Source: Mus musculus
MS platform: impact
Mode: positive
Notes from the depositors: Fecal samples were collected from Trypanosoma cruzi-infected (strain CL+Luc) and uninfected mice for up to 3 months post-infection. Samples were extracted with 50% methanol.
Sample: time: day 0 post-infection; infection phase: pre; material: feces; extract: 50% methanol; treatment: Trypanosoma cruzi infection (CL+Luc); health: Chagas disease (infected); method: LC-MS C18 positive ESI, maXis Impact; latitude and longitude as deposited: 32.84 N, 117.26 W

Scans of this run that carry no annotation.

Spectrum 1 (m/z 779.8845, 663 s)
25-100%	583.388; 667.456; 667.776; 668.118; 701.473; 716.156; 716.496; 716.834; 730.827; 731.179; 739.505; 760.182; 760.540; 777.528

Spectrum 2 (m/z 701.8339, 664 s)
25-100%	682.465; 698.971; 699.229; 699.481; 699.730; 699.982
0-25%	373.244; 409.274; 431.284; 447.293; 682.139; 682.203; 682.805; 700.228

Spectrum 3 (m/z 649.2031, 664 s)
25-100%	87.049; 108.086; 158.967; 175.134; 216.924; 409.269; 435.291; 446.288; 475.305; 645.679; 646.429; 646.474; 646.979; 647.439

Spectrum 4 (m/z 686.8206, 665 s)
25-100%	667.458; 667.794; 668.128
0-25%	157.124; 438.803; 447.299; 666.708; 666.967; 668.465; 668.784; 670.943; 671.199; 683.139; 683.474

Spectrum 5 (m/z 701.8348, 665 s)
25-100%	433.283; 438.288; 467.312; 679.461; 698.975; 699.229; 699.481; 699.731
0-25%	117.093; 380.246; 447.289; 563.375; 621.421; 699.971

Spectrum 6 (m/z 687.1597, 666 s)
25-100%	667.457; 667.792; 668.128
0-25%	117.095; 380.249; 389.251; 409.275; 447.296; 668.468; 670.946; 671.204; 671.457; 683.469; 685.459

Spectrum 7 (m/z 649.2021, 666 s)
25-100%	87.049; 133.092; 371.243; 409.270; 467.305; 468.297; 475.305; 533.855; 628.908; 645.442; 645.690; 645.928; 646.480; 647.427

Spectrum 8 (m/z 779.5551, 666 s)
25-100%	81.038; 99.083; 186.127; 461.289; 497.323; 563.373; 606.405; 687.129; 701.485; 701.822; 716.490; 731.171; 764.859; 776.535

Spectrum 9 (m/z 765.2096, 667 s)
25-100%	410.259; 467.298; 496.320; 497.328; 555.862; 701.477; 701.826; 716.158; 716.493; 716.817; 761.531; 761.759; 762.007; 762.262

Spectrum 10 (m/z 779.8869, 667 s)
25-100%	99.083; 117.095; 389.256; 432.272; 461.295; 467.312; 496.340; 519.338; 701.471; 701.812; 716.162; 765.190; 765.517; 777.732

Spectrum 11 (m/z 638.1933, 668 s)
25-100%	374.229; 424.264; 460.299

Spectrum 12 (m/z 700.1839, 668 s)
25-100%	460.302; 696.461; 696.711; 696.964; 697.213; 697.466
0-25%	389.253; 409.263; 467.312; 491.323; 518.344; 563.373; 679.463; 697.148

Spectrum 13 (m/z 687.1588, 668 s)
25-100%	380.249; 389.253; 409.268; 438.291; 447.291; 467.306; 496.336; 505.336; 563.379; 621.418; 667.458; 667.791; 679.457; 685.455

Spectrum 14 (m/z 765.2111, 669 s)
25-100%	381.243; 438.293; 467.304; 468.302; 584.883; 679.468; 701.474; 701.803; 716.167; 750.857; 761.760; 762.019; 762.271; 763.538

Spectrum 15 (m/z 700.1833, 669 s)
25-100%	696.713; 696.960; 697.217; 697.471
0-25%	99.085; 375.236; 380.251; 409.269; 438.291; 447.292; 460.303; 489.320; 621.421; 696.459

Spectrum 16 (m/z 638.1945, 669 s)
25-100%	216.924; 424.269; 634.682; 635.396; 636.414

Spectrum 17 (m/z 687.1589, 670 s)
25-100%	175.137; 380.244; 389.251; 409.268; 438.289; 438.791; 447.295; 467.310; 496.331; 505.331; 525.358; 563.379; 679.454; 685.457

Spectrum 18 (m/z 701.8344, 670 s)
25-100%	380.248; 389.254; 409.268; 431.278; 433.280; 438.292; 518.345; 607.406; 685.954; 698.976; 699.228; 699.480; 699.724; 699.980

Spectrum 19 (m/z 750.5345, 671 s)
25-100%	117.093; 409.268; 447.285; 475.312; 533.355; 687.134; 701.491; 701.818; 702.143; 746.765; 747.011; 747.267; 747.507; 748.188

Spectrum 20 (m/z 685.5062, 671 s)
25-100%	380.251; 389.255; 409.270; 438.289; 447.294; 467.310; 505.334; 563.377; 621.419; 679.462; 681.954; 682.137; 682.462; 682.793

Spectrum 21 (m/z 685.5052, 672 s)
25-100%	380.247; 389.251; 409.268; 438.291; 447.294; 467.313; 496.334; 496.835; 505.334; 563.382; 621.415; 679.463; 681.957; 682.463

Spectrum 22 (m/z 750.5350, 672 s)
25-100%	99.086; 388.746; 417.270; 446.294; 447.292; 679.455; 686.793; 687.126; 701.481; 701.815; 702.148; 746.750; 747.017; 747.249

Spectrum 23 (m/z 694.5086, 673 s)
25-100%	691.971; 692.224; 692.472; 692.719; 692.971
0-25%	380.245; 402.264; 431.285; 438.289; 460.301; 467.314; 489.328; 692.133; 692.792

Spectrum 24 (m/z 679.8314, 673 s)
25-100%	117.094; 380.250; 389.255; 409.270; 409.774; 438.291; 438.792; 447.294; 467.310; 467.815; 496.333; 505.340; 525.356; 554.378

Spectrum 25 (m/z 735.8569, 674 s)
25-100%	186.130; 409.281; 438.286; 447.300; 496.331; 686.806; 687.144; 687.474; 687.807; 716.488; 733.167; 733.497
0-25%	419.271; 717.828

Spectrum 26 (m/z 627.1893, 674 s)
25-100%	158.969; 216.927; 624.438; 624.956; 625.322; 625.409; 625.455

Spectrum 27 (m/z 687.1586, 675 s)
25-100%	389.251; 409.270; 438.290; 447.296; 467.312; 496.331; 505.336; 563.380; 621.418; 679.461; 685.456
0-25%	380.250; 438.791; 525.354

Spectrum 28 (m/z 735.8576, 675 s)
25-100%	687.142; 687.480; 687.806
0-25%	117.093; 380.253; 395.249; 409.266; 467.313; 496.336; 505.348; 525.357; 540.859; 686.811; 733.230

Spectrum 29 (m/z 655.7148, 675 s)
25-100%	216.924; 637.926; 652.198; 652.442; 652.690; 652.947; 653.194; 653.464
0-25%	638.432

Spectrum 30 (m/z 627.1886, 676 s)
25-100%	90.981; 158.966; 624.441; 624.950
